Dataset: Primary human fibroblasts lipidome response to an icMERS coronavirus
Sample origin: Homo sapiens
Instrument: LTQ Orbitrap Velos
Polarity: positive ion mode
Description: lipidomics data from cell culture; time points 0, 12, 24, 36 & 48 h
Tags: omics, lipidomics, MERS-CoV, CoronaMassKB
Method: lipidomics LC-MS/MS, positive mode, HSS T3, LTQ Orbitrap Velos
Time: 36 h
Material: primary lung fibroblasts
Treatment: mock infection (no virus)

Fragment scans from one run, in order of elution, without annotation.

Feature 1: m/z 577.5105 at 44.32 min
- ++++ >70%: 266.3235 / 559.4962
- +++ 30-70%: 238.1878 / 265.3152 / 569.1872
- ++ 10-30%: 135.0028 / 135.9852 / 239.1470 / 267.2049 / 275.2156 / 294.3149 / 322.3135 / 323.2816 / 493.1690 / 503.7047 / 517.5612 / 518.8909 / 519.8006 / 521.2634 / 531.5684 / 560.6332 / 561.5325

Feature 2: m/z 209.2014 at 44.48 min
- ++++ >70%: 191.2018
- +++ 30-70%: 168.0544
- ++ 10-30%: 149.0765 / 167.1046 / 182.2191 / 183.1622
- + <10%: 81.0512 / 97.0076 / 100.0986 / 123.0201 / 127.0782 / 139.1758 / 150.0411 / 152.1256 / 153.1232 / 163.8522 / 165.2124 / 166.0703 / 174.9648 / 177.1361 / 181.1162 / 192.1729

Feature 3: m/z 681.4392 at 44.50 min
- ++++ >70%: 605.8523 / 623.6382
- +++ 30-70%: 453.2292 / 477.0458 / 596.4570 / 621.6769 / 645.5809 / 651.0991 / 663.1187 / 663.7241 / 664.6373 / 673.2439 / 673.8900
- ++ 10-30%: 267.0905 / 393.4780 / 459.0652 / 475.4431 / 549.5721 / 593.3752 / 595.3561 / 597.3533 / 615.7339

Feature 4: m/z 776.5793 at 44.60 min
- ++++ >70%: 183.9518
- +++ 30-70%: 591.6146
- ++ 10-30%: 652.7101 / 758.6021
- + <10%: 166.0816 / 392.3739 / 400.2063 / 469.5266 / 494.3809 / 642.2939 / 653.7910 / 681.9323 / 689.6091 / 690.6464 / 700.4954 / 713.6037 / 716.5491 / 717.5320 / 733.5720 / 744.9551 / 759.7085 / 767.5262

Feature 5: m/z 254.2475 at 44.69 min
- ++++ >70%: 236.1492
- +++ 30-70%: 100.1214 / 195.1426 / 237.1573
- ++ 10-30%: 150.1527 / 152.0658 / 196.1108 / 199.2567 / 211.0086
- + <10%: 123.9910 / 139.9670 / 151.1872 / 169.1631 / 177.0568 / 180.2156 / 183.9339 / 212.1391 / 218.2513 / 220.1649 / 222.0763 / 226.2143 / 237.7881

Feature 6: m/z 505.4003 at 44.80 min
- ++++ >70%: 487.5061
- ++ 10-30%: 431.4036 / 445.3249 / 469.7423 / 488.5700 / 496.5102 / 497.2570
- + <10%: 193.0740 / 221.8822 / 311.9442 / 385.2318 / 393.3008 / 404.3616 / 407.3954 / 408.2735 / 444.3777 / 447.3077 / 449.3846 / 459.5201 / 473.6841 / 477.5810 / 486.5791

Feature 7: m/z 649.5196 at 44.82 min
- ++++ >70%: 339.2776
- +++ 30-70%: 265.1825 / 367.3416 / 631.8450
- ++ 10-30%: 145.0847 / 171.1486 / 173.0964 / 181.0616 / 183.1379 / 185.0558 / 195.0545 / 197.1413 / 201.1686 / 209.1355 / 239.1772 / 247.2328 / 311.2136 / 321.2771 / 363.1946 / 591.4108 / 593.5639 / 632.7098

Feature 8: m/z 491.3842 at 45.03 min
- ++++ >70%: 473.5468
- +++ 30-70%: 483.0647
- ++ 10-30%: 123.1042 / 435.2038 / 446.4436 / 474.3878
- + <10%: 109.0209 / 205.1649 / 224.9971 / 263.1924 / 270.3356 / 305.2102 / 321.2711 / 340.9553 / 403.4373 / 406.0699 / 415.3107 / 417.4975 / 432.3815 / 433.3664 / 445.4505 / 463.4159

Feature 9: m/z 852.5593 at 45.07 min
- ++++ >70%: 765.4702
- +++ 30-70%: 793.7280
- ++ 10-30%: 184.0872 / 287.0278 / 667.7897 / 673.4016 / 710.8943 / 834.5920
- + <10%: 185.0226 / 530.3049 / 552.4470 / 640.6662 / 682.6832 / 716.0548 / 718.9402 / 723.7126 / 725.5756 / 754.5644 / 766.3361 / 792.6211 / 794.5901 / 835.5457

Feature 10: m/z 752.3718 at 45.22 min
- ++++ >70%: 183.9946 / 665.6119 / 693.6159
- ++ 10-30%: 392.2524 / 567.6068 / 627.7342 / 692.5851 / 734.7289
- + <10%: 354.3865 / 423.7574 / 456.3853 / 478.9250 / 569.6702 / 633.3782 / 667.2792 / 681.7493 / 691.3791 / 710.4565 / 721.1758 / 722.7542 / 734.0999 / 735.5702

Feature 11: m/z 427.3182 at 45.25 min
- ++++ >70%: 269.1575 / 409.4229
- ++ 10-30%: 128.9652 / 185.1752 / 287.3089 / 297.1926 / 315.2892 / 371.4188 / 410.3472
- + <10%: 156.8273 / 163.0489 / 203.2253 / 217.0266 / 218.1090 / 221.2067 / 283.2197 / 309.2816 / 353.2812 / 367.0179 / 367.8821 / 369.0986 / 382.7193

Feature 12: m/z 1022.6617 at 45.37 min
- ++++ >70%: 903.5538
- +++ 30-70%: 518.5809 / 860.7300 / 937.6072 / 1004.8762
- ++ 10-30%: 428.9133 / 438.4340 / 700.7916 / 879.7116 / 880.7394 / 904.7200 / 935.6120 / 938.4128 / 941.4207 / 963.6972 / 964.7153 / 987.7031 / 990.7145
- + <10%: 628.5778 / 666.3143 / 742.1656 / 961.6715

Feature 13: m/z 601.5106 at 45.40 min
- ++++ >70%: 313.3177 / 314.2903
- +++ 30-70%: 315.3554
- ++ 10-30%: 270.2911 / 583.6153 / 584.5523 / 593.0044
- + <10%: 132.0705 / 204.2514 / 215.2174 / 241.1884 / 288.3497 / 308.3448 / 321.3003 / 366.4333 / 454.5358 / 470.1743 / 513.4167 / 541.6352 / 543.5377 / 556.5677 / 557.5558

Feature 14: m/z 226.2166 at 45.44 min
- ++++ >70%: 166.0724 / 208.1334
- +++ 30-70%: 86.0506 / 167.0997
- ++ 10-30%: 72.0490 / 136.1353 / 180.2063 / 184.1049 / 209.1410
- + <10%: 68.8906 / 83.0209 / 85.0374 / 124.0618 / 129.0818 / 138.1192 / 152.0889 / 168.1747 / 173.9770 / 181.0865 / 182.1873 / 185.0818 / 210.0447

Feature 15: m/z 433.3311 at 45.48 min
- ++++ >70%: 275.0853 / 289.1389
- +++ 30-70%: 127.0728 / 141.0647 / 148.9561
- ++ 10-30%: 99.0294 / 293.1339 / 307.1852
- + <10%: 167.1106 / 273.8448 / 287.9305 / 319.0218 / 320.9312 / 322.9585 / 373.3089 / 389.3470 / 391.2629 / 397.4848 / 414.4479 / 415.4377 / 416.4193 / 425.3026

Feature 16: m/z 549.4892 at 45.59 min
- ++++ >70%: 493.3179
- +++ 30-70%: 341.3315
- ++ 10-30%: 531.4431
- + <10%: 191.2081 / 209.0790 / 219.2057 / 239.2617 / 265.2133 / 267.2874 / 313.3550 / 321.3525 / 332.2658 / 437.3657 / 475.4919 / 487.5008 / 489.4863 / 491.5255 / 494.4017 / 505.2988 / 532.6333 / 541.1689

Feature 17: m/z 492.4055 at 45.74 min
- ++++ >70%: 448.4010
- ++ 10-30%: 447.3472 / 475.4968
- + <10%: 476.4320

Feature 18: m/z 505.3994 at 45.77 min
- ++++ >70%: 487.5384
- ++ 10-30%: 375.4648 / 449.4969 / 488.5850
- + <10%: 137.1147 / 313.2232 / 337.3916 / 351.4226 / 379.4376 / 387.3145 / 389.4629 / 393.3729 / 428.4865 / 431.5042 / 443.6924 / 447.1070 / 447.7787 / 448.4398 / 454.4377 / 462.1467 / 496.4167 / 497.1319

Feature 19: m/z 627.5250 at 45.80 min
- ++++ >70%: 340.3479
- +++ 30-70%: 339.3757 / 341.3481
- + <10%: 203.2583 / 204.1704 / 265.3298 / 266.2751 / 267.2225 / 269.2611 / 270.2435 / 271.2020 / 272.3067 / 313.3084 / 314.3583 / 338.4135 / 343.3818 / 345.3560 / 395.3450 / 569.4867 / 609.7359 / 610.5481 / 619.6984

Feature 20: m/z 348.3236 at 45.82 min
- ++++ >70%: 348.3236
- ++ 10-30%: 330.2482 / 331.2603
- + <10%: 84.0290 / 109.0830 / 112.9322 / 118.1607 / 136.8577 / 153.1124 / 154.1595 / 189.1682 / 194.0906 / 207.2462 / 219.0618 / 230.1781 / 233.0996 / 262.9076 / 287.8674 / 290.2563 / 302.3217 / 306.8188 / 318.2990

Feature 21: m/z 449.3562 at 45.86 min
- ++++ >70%: 141.0040 / 308.2566 / 309.1899 / 431.4005
- +++ 30-70%: 85.0771 / 142.0470 / 290.1909 / 291.1955
- ++ 10-30%: 86.0689 / 99.0268 / 100.1254 / 143.0288 / 289.1656 / 307.2418 / 391.4414
- + <10%: 109.0400 / 123.1444 / 151.0029 / 166.9634 / 167.9799 / 353.3096 / 383.3854

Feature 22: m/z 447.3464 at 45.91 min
- ++++ >70%: 141.0356 / 289.0794 / 307.1765
- +++ 30-70%: 85.0483
- ++ 10-30%: 99.0520
- + <10%: 83.0996 / 148.9511 / 166.9722 / 286.7460 / 429.3756

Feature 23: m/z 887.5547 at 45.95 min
- ++++ >70%: 627.6215
- +++ 30-70%: 626.6284
- ++ 10-30%: 625.5884
- + <10%: 271.1298 / 307.2835 / 339.2913 / 340.4128 / 343.2825 / 344.3071 / 394.4286 / 441.4395 / 581.6796 / 605.4238 / 628.6643 / 645.6188 / 702.8336 / 800.5060 / 827.7005 / 844.9896 / 869.8153 / 870.7913 / 878.7219

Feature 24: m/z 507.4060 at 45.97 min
- ++++ >70%: 489.5606
- ++ 10-30%: 447.6714 / 448.5373 / 471.5497 / 490.5980
- + <10%: 127.0815 / 206.0945 / 224.9413 / 243.0587 / 253.1239 / 271.1142 / 283.2002 / 317.2109 / 379.4598 / 393.3526 / 431.4402 / 434.3847 / 449.4024 / 451.4524 / 452.4445 / 462.5219 / 499.0732

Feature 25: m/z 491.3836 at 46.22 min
- ++++ >70%: 473.5513
- +++ 30-70%: 446.3612
- ++ 10-30%: 474.4770
- + <10%: 109.1109 / 181.1239 / 235.2572 / 247.2642 / 251.1353 / 270.2771 / 308.2567 / 333.3521 / 341.4221 / 342.2365 / 343.3343 / 349.9275 / 377.4046 / 395.3461 / 404.2935 / 407.3911 / 433.4459 / 445.4270 / 455.5268

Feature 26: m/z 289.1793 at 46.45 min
- ++++ >70%: 271.2331
- +++ 30-70%: 106.0024
- ++ 10-30%: 107.0972 / 164.9696 / 205.1013 / 227.2055 / 229.1867 / 272.2389 / 273.2259
- + <10%: 70.1029 / 118.9401 / 153.0009 / 176.0238 / 179.0668 / 189.0566 / 195.1580 / 203.0620 / 207.1447 / 215.2299 / 244.1903 / 245.1588 / 248.2204

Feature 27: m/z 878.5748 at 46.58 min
- ++++ >70%: 791.6296
- ++ 10-30%: 287.0087 / 792.6350 / 834.4590 / 860.7362
- + <10%: 554.8083 / 678.8278 / 697.6896 / 698.6027 / 704.6357 / 734.0386 / 758.8427 / 775.1310 / 794.0372 / 800.6789 / 820.7603 / 824.8714 / 826.7255 / 829.7438 / 832.7906 / 842.5067 / 847.9227

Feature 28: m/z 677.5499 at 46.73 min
- ++++ >70%: 184.0734
- ++ 10-30%: 185.0769 / 186.0776
- + <10%: 124.9997

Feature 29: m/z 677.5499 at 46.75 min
- ++++ >70%: 184.0018
- +++ 30-70%: 185.0071
- ++ 10-30%: 186.0107 / 659.6105

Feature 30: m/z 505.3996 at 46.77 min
- ++++ >70%: 487.5912
- +++ 30-70%: 497.0521
- ++ 10-30%: 411.4223 / 431.4539 / 435.4860 / 445.5422 / 459.6885 / 488.4965
- + <10%: 130.0979 / 133.0248 / 221.0578 / 263.3145 / 305.2231 / 309.3407 / 331.4047 / 401.0206 / 427.3245 / 429.7037 / 447.5078 / 463.5279 / 473.5184 / 489.5080

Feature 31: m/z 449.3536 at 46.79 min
- ++++ >70%: 141.0062 / 142.0266 / 290.1313 / 291.1143
- +++ 30-70%: 85.0439 / 289.0954 / 308.1806 / 309.1693
- ++ 10-30%: 86.0151 / 99.0371 / 100.0601 / 143.0383 / 307.1438 / 431.4797
- + <10%: 83.0598 / 87.0974 / 101.0963 / 148.9884 / 149.9746 / 151.0208 / 389.3354 / 391.4595

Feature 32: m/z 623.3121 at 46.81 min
- ++++ >70%: 606.1878
- +++ 30-70%: 267.2148 / 322.0184
- + <10%: 137.0317 / 167.1849 / 249.1846 / 565.5161 / 604.5276 / 615.0196

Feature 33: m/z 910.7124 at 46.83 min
- ++++ >70%: 650.7073
- +++ 30-70%: 649.8348 / 651.7283 / 823.6135 / 826.7029
- ++ 10-30%: 283.0553 / 369.3658 / 521.4177 / 572.5591 / 610.4370 / 627.7206 / 628.4861 / 648.5390 / 703.8345 / 807.1375 / 822.3539 / 824.6329 / 825.7218 / 851.7153 / 872.9915 / 889.0255 / 892.5485

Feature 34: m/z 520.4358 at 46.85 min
- ++++ >70%: 264.2541
- +++ 30-70%: 503.4487
- ++ 10-30%: 447.4379
- + <10%: 139.1185 / 207.0041 / 323.2696 / 337.3985 / 357.4161 / 382.6525 / 421.4394 / 433.4760 / 444.5254 / 452.8914 / 460.4942 / 462.5149 / 464.5541 / 474.5794 / 478.2601 / 490.1431 / 504.5342 / 510.9231 / 512.0377

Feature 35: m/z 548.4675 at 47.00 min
- ++++ >70%: 493.4105 / 530.5202
- +++ 30-70%: 313.3237 / 531.5358 / 539.9971
- ++ 10-30%: 237.2272 / 264.2918 / 270.3238 / 306.2228 / 447.5450 / 488.5334 / 540.7017
- + <10%: 153.1336 / 219.1710 / 252.2481 / 305.1471 / 348.1796 / 489.4680 / 490.5355 / 503.6013 / 512.6081 / 537.3897

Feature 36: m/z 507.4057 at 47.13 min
- ++++ >70%: 489.4098
- ++ 10-30%: 225.1269 / 242.9259 / 447.4760 / 448.4251 / 490.4153
- + <10%: 132.1256 / 223.2191 / 241.0300 / 253.0433 / 257.2732 / 270.9897 / 381.3984 / 405.6938 / 409.4554 / 423.4404 / 450.9712 / 461.5556 / 462.5622 / 463.4116 / 471.7500 / 477.6621

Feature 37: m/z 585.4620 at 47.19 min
- ++++ >70%: 567.4689 / 568.4789
- ++ 10-30%: 281.2693 / 386.4311 / 421.4256 / 427.2153 / 508.4248 / 515.6068 / 525.6750 / 527.5682 / 529.4869 / 537.0626 / 539.5515 / 549.6390 / 576.9594
- + <10%: 314.2705 / 423.4530 / 517.6705 / 540.5679 / 541.4940 / 558.1223 / 569.2703

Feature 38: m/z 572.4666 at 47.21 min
- ++++ >70%: 303.2073
- +++ 30-70%: 554.7554 / 555.5877 / 563.4177 / 564.4225
- ++ 10-30%: 187.1338 / 299.1410 / 383.3570 / 425.4972 / 428.2302 / 433.1948 / 467.4806 / 481.0439 / 487.3921 / 514.4986 / 516.2722 / 526.3207 / 527.6749 / 530.3082 / 536.7196 / 537.4872 / 553.7834

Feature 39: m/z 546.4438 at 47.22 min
- ++++ >70%: 304.1623 / 305.1649
- +++ 30-70%: 121.0646 / 165.0910 / 166.0943 / 303.1587
- ++ 10-30%: 122.0680 / 167.0965 / 209.1171 / 210.1209 / 278.2187 / 546.4436
- + <10%: 123.0706 / 147.0803 / 148.0836 / 211.1226 / 233.1903 / 234.1940 / 235.1964 / 277.2166 / 279.2224 / 346.1426

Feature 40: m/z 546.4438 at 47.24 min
- ++++ >70%: 304.2109 / 305.2136
- +++ 30-70%: 303.2131
- + <10%: 165.1226 / 166.1231 / 209.1407 / 210.1545 / 211.0771 / 416.3682 / 417.4213 / 447.5062 / 528.5533 / 529.4855

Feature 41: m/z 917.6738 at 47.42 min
- ++++ >70%: 470.3824
- +++ 30-70%: 469.3535 / 471.4655
- ++ 10-30%: 286.9313
- + <10%: 635.4777 / 653.5347 / 697.8381 / 830.8403 / 831.7757 / 857.6571 / 881.6853 / 899.8199 / 900.6562

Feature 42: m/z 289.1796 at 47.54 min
- ++++ >70%: 271.2772
- +++ 30-70%: 205.1956 / 229.1508
- ++ 10-30%: 88.1105 / 185.2286 / 228.2450 / 233.1478 / 245.3058
- + <10%: 123.1245 / 135.1239 / 163.1327 / 171.1864 / 183.2107 / 189.1286 / 203.1764 / 227.1954 / 234.0184 / 247.2580 / 253.1573 / 254.2672 / 270.2388 / 289.1834

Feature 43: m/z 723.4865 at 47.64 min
- ++++ >70%: 184.0731
- +++ 30-70%: 540.4749
- ++ 10-30%: 146.9825 / 185.0766 / 664.4691
- + <10%: 153.8684 / 310.9776 / 404.4604 / 465.8379 / 643.9981

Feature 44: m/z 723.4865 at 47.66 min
- ++++ >70%: 664.6351 / 665.5195
- +++ 30-70%: 538.6161 / 599.7131 / 705.6423 / 706.6991
- ++ 10-30%: 184.0719 / 364.3431 / 537.8925 / 541.5367 / 625.7855
- + <10%: 185.0575 / 314.2786 / 359.2848 / 365.4473 / 373.4626 / 496.5601 / 499.5621 / 520.5172 / 540.5301 / 663.4471 / 687.6750

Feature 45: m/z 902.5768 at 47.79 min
- ++++ >70%: 455.3757 / 469.5260 / 470.5749 / 782.6978
- +++ 30-70%: 548.1019 / 625.7766 / 717.8118 / 741.6320 / 804.5809 / 815.6102 / 817.6712 / 842.6968 / 843.7860 / 844.5846 / 859.0379 / 883.9309 / 885.7186
- ++ 10-30%: 456.4172 / 702.0331 / 830.9849 / 870.6445 / 884.9054

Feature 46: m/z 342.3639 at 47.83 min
- ++++ >70%: 282.3012

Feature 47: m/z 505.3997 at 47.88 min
- ++++ >70%: 487.7020
- +++ 30-70%: 449.3890 / 487.0194 / 488.4499
- ++ 10-30%: 147.1918 / 181.0903 / 191.1860 / 250.2946 / 281.1895 / 321.1700 / 396.2244 / 413.7372 / 421.4578 / 436.1296 / 453.4912 / 461.5296 / 469.4126 / 472.5461 / 497.3250
- + <10%: 253.2079 / 369.3252 / 391.2873

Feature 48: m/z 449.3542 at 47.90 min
- ++++ >70%: 141.0619 / 290.1687 / 291.1523
- +++ 30-70%: 142.0350 / 289.1288
- ++ 10-30%: 85.0314 / 86.0551 / 99.0465 / 100.0427 / 143.0747 / 308.1897 / 309.2077
- + <10%: 83.0576 / 149.0065 / 149.9790 / 151.0199 / 167.0317 / 287.9098 / 307.1744 / 383.4404 / 404.2752 / 413.3847

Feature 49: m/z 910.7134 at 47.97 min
- ++++ >70%: 283.0189
- ++ 10-30%: 284.0222 / 628.5372
- + <10%: 95.0852 / 203.0527 / 265.0088 / 441.2356 / 627.5303 / 650.5197 / 668.5306

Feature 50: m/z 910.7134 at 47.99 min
- ++++ >70%: 650.6483
- +++ 30-70%: 283.0244
- ++ 10-30%: 628.6762 / 649.6522 / 651.6194
- + <10%: 283.9954 / 285.0686 / 343.3065 / 604.5096 / 606.3864 / 627.5559 / 629.7148 / 648.6262 / 667.6580 / 668.7815 / 725.9319 / 823.6307 / 824.5162 / 826.7195 / 852.7188

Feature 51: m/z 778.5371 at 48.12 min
- ++++ >70%: 184.0107
- ++ 10-30%: 654.8597 / 691.5211
- + <10%: 184.9804 / 361.3643 / 390.3753 / 418.4572 / 494.3281 / 523.5155 / 524.4562 / 593.7433 / 692.6241 / 718.6689 / 719.6208 / 720.7186 / 735.7541 / 743.7546 / 760.8121 / 761.6221 / 769.3652

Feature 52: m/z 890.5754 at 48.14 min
- ++++ >70%: 803.7239
- +++ 30-70%: 873.0021
- ++ 10-30%: 287.0242 / 506.3642 / 628.6054 / 629.7157 / 723.6954 / 730.5956 / 808.8152 / 813.6420 / 828.7611 / 831.6338 / 832.6987 / 873.6646
- + <10%: 630.7352 / 721.3701 / 770.9490 / 802.0164 / 804.8467 / 814.7952 / 827.6727 / 881.2288

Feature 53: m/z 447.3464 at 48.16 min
- ++++ >70%: 289.1160
- +++ 30-70%: 141.0522
- ++ 10-30%: 85.0680 / 99.0646 / 307.1999
- + <10%: 148.9616 / 287.7742

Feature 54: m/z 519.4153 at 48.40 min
- ++++ >70%: 501.5115
- ++ 10-30%: 461.4464 / 463.2093 / 474.4544 / 483.5403 / 502.4759 / 510.9530
- + <10%: 109.1269 / 207.1239 / 227.2170 / 239.1907 / 241.1631 / 264.2603 / 313.3264 / 391.3584 / 431.5025 / 443.6709 / 455.5295 / 459.4911 / 460.3210 / 471.3600 / 475.2674

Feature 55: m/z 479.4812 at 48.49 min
- ++++ >70%: 151.0372 / 193.1099 / 443.4719 / 461.4575
- +++ 30-70%: 109.0634 / 111.0319 / 122.9971 / 125.0031 / 137.0244 / 139.1338 / 165.0807 / 179.1840 / 191.2088 / 434.5130 / 462.4430
- ++ 10-30%: 140.0896 / 153.1442 / 207.1301 / 233.1839 / 277.2927 / 319.3373 / 419.4764

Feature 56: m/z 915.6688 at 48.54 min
- ++++ >70%: 469.3284
- +++ 30-70%: 286.9900
- + <10%: 91.9140 / 105.1330 / 129.9895 / 348.0894 / 351.2380 / 383.3084 / 512.6712 / 606.6397 / 857.9326 / 869.3707 / 882.4158

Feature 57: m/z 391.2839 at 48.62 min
- ++++ >70%: 148.9631 / 279.1445
- ++ 10-30%: 71.0511 / 113.0840 / 166.9895 / 261.0858
- + <10%: 259.8721 / 277.7831 / 373.3930

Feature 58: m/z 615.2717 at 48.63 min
- ++++ >70%: 598.2574
- ++ 10-30%: 239.1840 / 342.0310 / 597.1671
- + <10%: 240.2050 / 340.0917 / 341.1509 / 557.1882 / 596.0535

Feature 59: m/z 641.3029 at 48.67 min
- ++++ >70%: 517.5079
- ++ 10-30%: 353.4354 / 354.3818 / 623.6744 / 624.7346
- + <10%: 227.1765 / 287.2145 / 331.3210 / 341.1707 / 352.8165 / 398.6510 / 413.3182 / 437.1746 / 491.6550 / 495.5119 / 500.8397 / 548.5917 / 583.4940 / 585.2926 / 588.5178 / 595.7617 / 596.6190

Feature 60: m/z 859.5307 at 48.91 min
- ++++ >70%: 282.9880
- +++ 30-70%: 577.5688 / 599.5852
- + <10%: 203.0137 / 264.9952 / 413.3113 / 469.4103 / 617.6293 / 674.8115 / 772.6857

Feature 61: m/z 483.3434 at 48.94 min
- ++++ >70%: 329.2045 / 465.5038 / 466.4703
- +++ 30-70%: 343.3003
- ++ 10-30%: 267.3138 / 464.5395 / 475.1423

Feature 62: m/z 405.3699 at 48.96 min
- ++++ >70%: 293.2413
- ++ 10-30%: 294.2520 / 387.3706
- + <10%: 163.1418 / 165.1204 / 203.2154 / 237.1960 / 247.1417 / 265.1161 / 275.2754 / 289.1403 / 307.3560 / 317.2497 / 321.3276 / 331.3381 / 349.4271 / 369.2468 / 388.3494

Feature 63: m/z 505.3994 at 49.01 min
- ++++ >70%: 487.5345
- ++ 10-30%: 460.5041 / 463.5020 / 469.4333 / 488.5266 / 497.0106
- + <10%: 108.0108 / 193.1775 / 261.3049 / 263.2195 / 265.2730 / 266.2866 / 334.6903 / 353.3638 / 364.6536 / 417.6787 / 421.4955 / 437.4725 / 446.4925 / 449.4513 / 475.7916 / 486.4997
